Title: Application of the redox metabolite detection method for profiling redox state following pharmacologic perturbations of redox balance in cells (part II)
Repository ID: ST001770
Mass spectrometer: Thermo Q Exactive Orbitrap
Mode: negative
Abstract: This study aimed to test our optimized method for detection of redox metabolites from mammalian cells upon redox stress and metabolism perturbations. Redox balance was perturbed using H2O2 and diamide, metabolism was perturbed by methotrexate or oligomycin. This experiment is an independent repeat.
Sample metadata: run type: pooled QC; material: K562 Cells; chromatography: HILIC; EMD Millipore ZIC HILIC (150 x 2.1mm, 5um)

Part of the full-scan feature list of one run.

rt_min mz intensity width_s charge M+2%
6.74 172.992 7.8e4 11 - -
6.78 99.009 8.0e5 17 1 -
6.78 100.986 3.0e5 113 - -
6.78 149.046 1.3e5 15 - -
6.78 334.990 1.0e5 21 - -
6.78 293.115 1.0e5 12 1 -
6.78 215.068 8.1e4 24 - -
6.78 260.134 6.0e4 10 - -
6.78 207.051 5.9e4 11 - -
6.81 121.030 7.6e5 78 - -
6.81 246.062 3.9e5 19 1 -
6.81 353.037 2.1e5 12 1 -
6.81 593.961 1.6e5 20 1 18
6.81 296.476 6.5e4 19 - -
6.81 255.982 5.9e4 17 - -
6.85 117.075 1.0e6 9 1 -
6.85 161.009 9.3e5 13 1 -
6.85 180.034 5.6e5 13 1 -
6.85 112.988 4.4e5 9 - -
6.85 81.046 3.0e5 37 - -
6.85 233.078 1.6e5 10 - -
6.85 354.051 1.0e5 12 - -
6.85 113.036 8.3e4 13 - -
6.85 134.047 7.9e4 56 - -
6.85 116.067 7.7e4 9 - -
6.85 178.992 7.2e4 89 - -
6.87 296.074 6.5e4 12 - -
6.88 91.022 8.5e5 22 - -
6.88 384.062 2.3e5 19 1 -
6.88 157.026 1.8e5 13 - -
6.88 170.997 1.7e5 17 - -
6.88 372.061 1.7e5 10 - -
6.88 349.053 1.4e5 10 1 -
6.88 116.068 1.4e5 13 - -
6.88 122.968 1.3e5 37 - -
6.88 93.035 1.2e5 115 - -
6.88 171.067 7.9e4 48 - -
6.88 143.046 7.9e4 17 - -
6.88 154.088 7.6e4 59 - -
6.88 105.046 7.6e4 59 - -
6.88 459.328 7.1e4 37 - -
6.88 168.050 7.0e4 85 - -
6.88 425.106 5.9e4 14 - -
6.92 121.030 9.3e5 7 - -
6.92 122.086 5.3e5 13 - -
6.92 192.034 2.5e5 24 - -
6.92 280.069 2.1e5 11 - -
6.92 194.991 1.6e5 46 - -
6.92 177.092 1.1e5 117 - -
6.92 155.108 7.6e4 35 - -
6.92 117.069 7.1e4 15 - -
6.92 171.041 6.6e4 20 - -
6.94 242.080 5.9e4 12 - -
6.96 159.066 2.3e5 13 - -
6.96 295.886 1.2e5 17 - -
6.96 366.051 1.0e5 15 - -
6.99 304.068 2.1e5 14 1 -
6.99 213.002 1.6e5 22 - -
6.99 458.903 1.6e5 23 - -
6.99 396.971 1.2e5 21 - -
6.99 325.042 1.1e5 8 - -
6.99 116.076 9.7e4 15 - -
6.99 460.901 9.5e4 17 - -
6.99 297.883 8.7e4 20 - -
6.99 152.023 8.3e4 11 - -
6.99 384.098 7.7e4 40 - -
6.99 228.932 6.5e4 16 - -
6.99 155.001 6.4e4 13 - -
7.03 188.940 1.1e5 28 - -
7.03 343.029 6.6e4 21 - -
7.03 129.015 6.2e4 15 - -
7.07 187.098 2.8e5 20 - -
7.07 101.061 2.2e5 121 - -
7.07 405.030 1.7e5 13 - -
7.07 173.057 1.4e5 15 - -
7.07 387.019 1.2e5 23 - -
7.07 131.024 1.0e5 72 - -
7.10 115.004 5.3e5 15 - -
7.10 113.996 5.9e4 13 - -
7.14 242.028 1.0e6 15 1 7
7.14 289.029 9.8e5 16 - -
7.14 369.008 8.4e4 32 - -
7.14 129.025 6.8e4 13 - -
7.17 192.023 7.5e5 48 - -
7.17 112.988 4.2e5 15 - -
7.17 355.001 1.8e5 14 - -
7.17 391.572 1.5e5 17 2 -
7.17 245.039 1.4e5 14 - -
7.17 152.981 1.3e5 46 - -
7.17 233.031 1.2e5 14 - -
7.17 154.049 6.6e4 9 - -
7.17 373.023 5.8e4 25 - -
7.17 172.047 5.7e4 9 - -
7.19 290.033 1.3e5 16 - -
7.21 784.156 3.8e5 15 1 -
7.21 365.037 3.2e5 66 - -
7.21 114.052 2.6e5 11 - -
7.21 193.024 1.9e5 67 - -
7.21 294.994 9.9e4 33 - -
7.21 288.073 7.8e4 9 - -
